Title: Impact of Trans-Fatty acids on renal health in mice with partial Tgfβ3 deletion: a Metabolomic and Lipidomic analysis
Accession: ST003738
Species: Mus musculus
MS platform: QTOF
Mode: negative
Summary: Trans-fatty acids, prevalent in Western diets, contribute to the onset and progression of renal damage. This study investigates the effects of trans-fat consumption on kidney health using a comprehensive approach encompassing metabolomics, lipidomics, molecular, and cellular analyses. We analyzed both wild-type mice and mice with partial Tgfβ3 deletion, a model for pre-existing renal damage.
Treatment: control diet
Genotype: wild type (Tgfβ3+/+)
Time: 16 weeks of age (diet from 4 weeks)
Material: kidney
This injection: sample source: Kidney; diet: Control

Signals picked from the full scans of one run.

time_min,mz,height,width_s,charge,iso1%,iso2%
33.43,404.848,2.0e3,16,-,-,-
33.43,170.912,2.0e3,41,-,-,-
33.43,363.883,1.5e3,12,-,-,-
33.43,56.964,1.4e3,10,-,-,-
33.43,620.767,1.3e3,27,-,-,-
33.43,272.960,1.3e3,9,-,-,-
33.43,622.765,1.1e3,35,-,-,-
33.43,1075.616,1.1e3,11,-,-,-
33.43,686.753,1.1e3,7,-,-,-
33.43,113.941,1.1e3,63,-,-,-
33.43,688.754,1.0e3,32,-,-,-
33.45,231.931,3.2e3,31,-,-,-
33.45,188.934,3.0e3,13,-,-,-
33.45,203.941,2.9e3,40,-,-,-
33.45,188.946,2.5e3,14,-,-,-
33.45,512.873,2.5e3,11,-,-,-
33.45,173.909,2.4e3,27,-,-,-
33.45,174.908,2.2e3,43,-,-,-
33.45,483.855,2.1e3,11,-,-,-
33.45,334.866,1.8e3,12,-,-,-
33.45,604.791,1.5e3,10,-,-,-
33.45,380.922,1.5e3,25,-,-,-
33.45,658.802,1.5e3,9,-,-,-
33.45,172.909,1.4e3,37,-,-,-
33.45,738.763,1.2e3,36,-,-,-
33.45,660.805,1.0e3,5,-,-,-
33.45,724.952,1.0e3,62,-,-,-
33.46,388.874,3.5e3,9,-,-,-
33.46,534.806,2.5e3,8,-,-,-
33.46,163.978,2.3e3,153,-,-,-
33.46,602.789,2.0e3,9,-,-,-
33.46,303.913,2.0e3,7,-,-,-
33.46,372.899,2.0e3,9,-,-,-
33.46,586.817,1.8e3,8,-,-,-
33.46,57.962,1.8e3,36,-,-,-
33.46,672.778,1.6e3,13,-,-,-
33.46,536.807,1.6e3,9,-,-,-
33.46,748.720,1.4e3,7,-,-,-
33.46,654.805,1.3e3,8,-,-,-
33.46,734.747,1.1e3,6,-,-,-
33.46,330.886,1.0e3,6,-,-,-
33.46,548.797,1.0e3,7,-,-,-
33.48,232.892,2.3e3,9,-,-,-
33.48,308.907,2.2e3,8,-,-,-
33.48,596.781,2.2e3,7,-,-,-
33.48,470.818,2.0e3,4,-,-,-
33.48,70.999,1.9e3,8,-,-,-
33.48,598.778,1.8e3,7,-,-,-
33.48,664.765,1.6e3,7,-,-,-
33.48,56.944,1.6e3,11,-,-,-
33.48,502.852,1.6e3,6,-,-,-
33.48,464.832,1.4e3,8,-,-,-
33.48,580.801,1.4e3,5,-,-,-
33.48,732.747,1.4e3,9,-,-,-
33.48,682.739,1.4e3,8,-,-,-
33.48,668.764,1.4e3,4,-,-,-
33.48,648.790,1.3e3,4,-,-,-
33.48,538.806,1.2e3,14,-,-,-
33.48,816.705,1.1e3,8,-,-,-
33.48,347.910,1.1e3,6,-,-,-
33.48,824.944,1.1e3,102,-,-,-
33.48,750.721,1.0e3,6,-,-,-
33.48,485.854,1.0e3,8,-,-,-
33.50,310.859,3.7e3,9,-,-,-
33.50,122.931,3.0e3,13,-,-,-
33.50,86.954,2.6e3,692,-,-,-
33.50,983.992,2.6e3,26,-,-,-
33.50,452.845,2.5e3,8,-,-,-
33.50,178.951,2.4e3,7,-,-,-
33.50,86.976,2.3e3,7,-,-,-
33.50,318.891,2.2e3,11,-,-,-
33.50,278.908,2.0e3,8,-,-,-
33.50,465.822,1.9e3,9,-,-,-
33.50,435.816,1.9e3,11,-,-,-
33.50,518.830,1.7e3,7,-,-,-
33.50,166.923,1.6e3,15,-,-,-
33.50,454.846,1.5e3,7,-,-,-
33.50,157.931,1.5e3,29,-,-,-
33.50,418.895,1.5e3,6,-,-,-
33.50,635.760,1.4e3,6,-,-,-
33.50,666.765,1.4e3,6,-,-,-
33.50,478.818,1.3e3,5,-,-,-
33.50,551.796,1.3e3,5,-,-,-
33.50,436.867,1.2e3,4,-,-,-
33.50,140.995,1.2e3,119,-,-,-
33.50,619.778,1.1e3,6,-,-,-
33.51,138.907,3.6e3,17,-,-,-
33.51,182.897,3.1e3,16,-,-,-
33.51,207.919,3.1e3,15,-,-,-
33.51,92.902,2.8e3,15,-,-,-
33.51,137.900,2.7e3,15,-,-,-
33.51,294.884,2.5e3,8,-,-,-
33.51,421.838,2.2e3,8,-,-,-
33.51,275.903,2.2e3,12,-,-,-
33.51,158.940,2.1e3,41,-,-,-
33.51,505.802,2.1e3,6,-,-,-
33.51,347.819,2.0e3,8,-,-,-
33.51,312.856,1.8e3,11,-,-,-
33.51,612.757,1.8e3,8,-,-,-
33.51,150.962,1.8e3,19,-,-,-
33.51,567.773,1.8e3,9,-,-,-
33.51,96.939,1.7e3,42,-,-,-
33.51,614.758,1.7e3,7,-,-,-
33.51,118.897,1.5e3,14,-,-,-
33.51,511.829,1.5e3,19,-,-,-
33.51,194.951,1.4e3,11,-,-,-
33.51,344.863,1.3e3,12,-,-,-
33.51,456.793,1.2e3,5,-,-,-
33.51,124.929,1.2e3,4,-,-,-
33.51,874.941,1.2e3,51,-,-,-
33.51,116.897,1.1e3,5,-,-,-
33.51,87.925,1.1e3,27,-,-,-
33.51,1115.989,1.1e3,53,-,-,-
33.51,573.786,1.0e3,5,-,-,-
33.51,831.950,1.0e3,66,-,-,-
33.53,172.867,3.8e3,17,-,-,-
33.53,130.889,3.6e3,55,-,-,-
33.53,482.812,3.4e3,6,-,-,-
33.53,453.788,3.0e3,7,-,-,-
33.53,163.926,2.9e3,46,-,-,-
33.53,420.844,2.4e3,7,-,-,-
33.53,583.750,2.4e3,6,-,-,-
33.53,480.811,2.3e3,11,-,-,-
33.53,258.983,2.3e3,10,-,-,-
33.53,215.867,2.2e3,12,-,-,-
33.53,211.919,2.1e3,19,-,-,-
33.53,208.985,2.1e3,9,-,-,-
33.53,209.927,2.1e3,25,-,-,-
33.53,213.916,2.1e3,15,-,-,-
33.53,303.862,1.9e3,29,-,-,-
33.53,129.937,1.9e3,48,-,-,-
33.53,521.775,1.7e3,8,-,-,-
33.53,88.934,1.6e3,21,-,-,-
33.53,651.737,1.5e3,4,-,-,-
33.53,585.749,1.4e3,5,-,-,-
33.53,178.993,1.4e3,9,-,-,-
33.53,569.772,1.4e3,4,-,-,-
33.53,423.835,1.4e3,4,-,-,-
33.53,293.878,1.3e3,7,-,-,-
33.53,137.873,1.2e3,10,-,-,-
33.53,616.762,1.2e3,7,-,-,-
33.53,270.866,1.2e3,7,-,-,-
33.53,900.949,1.2e3,190,-,-,-
33.53,89.918,1.1e3,18,-,-,-
33.53,628.744,1.0e3,32,-,-,-
33.55,199.900,3.2e3,14,-,-,-
33.55,120.938,2.4e3,15,-,-,-
33.55,244.984,2.3e3,9,-,-,-
33.55,128.900,2.3e3,7,-,-,-
33.55,378.981,2.1e3,6,-,-,-
33.55,406.861,2.1e3,7,-,-,-
33.55,322.978,2.1e3,4,-,-,-
33.55,171.876,1.9e3,31,-,-,-
33.55,372.974,1.8e3,6,-,-,-
33.55,200.989,1.8e3,6,-,-,-
33.55,204.893,1.6e3,16,-,-,-
33.55,375.844,1.5e3,13,-,-,-
33.55,296.992,1.5e3,140,-,-,-
33.55,489.825,1.3e3,6,-,-,-
33.55,90.925,1.2e3,18,-,-,-
33.55,272.978,1.2e3,7,-,-,-
33.55,394.976,1.2e3,9,-,-,-
33.55,214.924,1.1e3,14,-,-,-
33.56,168.990,2.6e3,14,-,-,-
33.56,248.884,2.4e3,12,-,-,-
33.56,444.973,2.2e3,8,-,-,-
33.56,1019.957,2.1e3,11,-,-,-
33.56,451.970,1.8e3,12,-,-,-
33.56,95.952,1.7e3,8,-,-,-
33.56,328.844,1.6e3,8,-,-,-
33.56,153.901,1.6e3,8,-,-,-
33.56,184.923,1.5e3,10,-,-,-
33.56,940.948,1.1e3,4,-,-,-
33.58,205.841,3.6e3,6,-,-,-
33.58,367.920,3.3e3,4,-,-,-
33.58,235.859,3.1e3,6,-,-,-
33.58,240.855,3.1e3,6,-,-,-
33.58,187.862,3.1e3,5,-,-,-
33.58,203.890,3.0e3,8,-,-,-
33.58,146.870,2.9e3,6,-,-,-
33.58,124.890,2.7e3,9,-,-,-
33.58,297.827,2.4e3,9,-,-,-
33.58,107.907,2.1e3,11,-,-,-
33.58,650.966,2.0e3,59,-,-,-
33.58,600.970,2.0e3,58,-,-,-
33.58,397.227,1.8e3,16,-,-,-
33.58,234.867,1.7e3,5,-,-,-
33.58,283.855,1.6e3,4,-,-,-
33.58,342.827,1.6e3,7,-,-,-
33.58,171.820,1.5e3,5,-,-,-
33.58,94.981,1.5e3,17,-,-,-
33.58,243.891,1.4e3,10,-,-,-
33.58,439.940,1.3e3,4,-,-,-
33.58,139.872,1.2e3,7,-,-,-
33.58,265.879,1.1e3,4,-,-,-
33.60,166.866,3.4e3,10,-,-,-
33.60,293.900,3.0e3,7,-,-,-
33.60,182.918,2.8e3,13,-,-,-
33.60,189.860,2.4e3,7,-,-,-
33.60,123.902,2.3e3,13,-,-,-
